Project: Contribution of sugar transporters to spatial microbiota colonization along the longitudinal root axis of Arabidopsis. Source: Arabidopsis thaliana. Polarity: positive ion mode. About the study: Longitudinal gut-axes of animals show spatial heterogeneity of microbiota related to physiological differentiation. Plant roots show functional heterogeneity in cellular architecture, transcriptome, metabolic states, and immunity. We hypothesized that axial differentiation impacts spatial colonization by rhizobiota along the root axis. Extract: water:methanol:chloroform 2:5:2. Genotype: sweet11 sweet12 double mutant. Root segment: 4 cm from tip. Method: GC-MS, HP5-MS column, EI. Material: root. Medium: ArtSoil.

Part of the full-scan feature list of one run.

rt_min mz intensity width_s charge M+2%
5.34 220.0 1.6e3 1 - -
5.34 190.0 1.2e3 1 - -
5.35 129.1 1.8e3 3 - -
5.37 100.0 7.9e3 2 - -
5.37 96.9 4.9e3 2 - -
5.37 92.0 4.1e3 2 - -
5.37 116.0 3.7e3 2 - -
5.37 198.0 3.3e3 1 - -
5.37 62.0 2.4e3 3 - -
5.37 160.0 1.6e3 3 - -
5.37 112.0 4.1e3 1 - -
5.37 228.0 1.9e3 2 - -
5.38 102.0 3.3e3 3 - -
5.39 114.0 1.7e3 3 - -
5.39 156.0 8.3e3 1 - -
5.39 137.0 7.1e3 2 1 -
5.39 96.0 6.4e3 2 - -
5.39 146.1 6.3e3 1 - -
5.39 61.0 6.1e3 3 - -
5.39 105.0 5.6e3 4 - -
5.39 231.1 4.3e3 3 1 -
5.39 71.0 4.0e3 4 - -
5.39 124.0 3.7e3 2 - -
5.39 111.0 3.0e3 2 - -
5.39 181.0 2.5e3 2 - -
5.39 83.0 2.4e3 1 - -
5.39 210.9 1.2e3 1 - -
5.39 93.9 1.0e3 3 - -
5.39 87.0 5.3e3 4 - -
5.40 151.0 1.5e3 2 - -
5.40 117.0 7.2e3 3 - -
5.40 101.0 5.3e3 2 - -
5.40 115.0 4.7e3 2 - -
5.41 251.0 3.2e3 1 1 22
5.41 228.0 2.1e3 1 - -
5.41 267.0 1.8e3 1 1 20
5.41 189.9 1.8e3 1 - -
5.41 189.0 5.8e3 1 - -
5.41 249.0 4.7e3 1 - -
5.41 174.0 2.6e3 1 - -
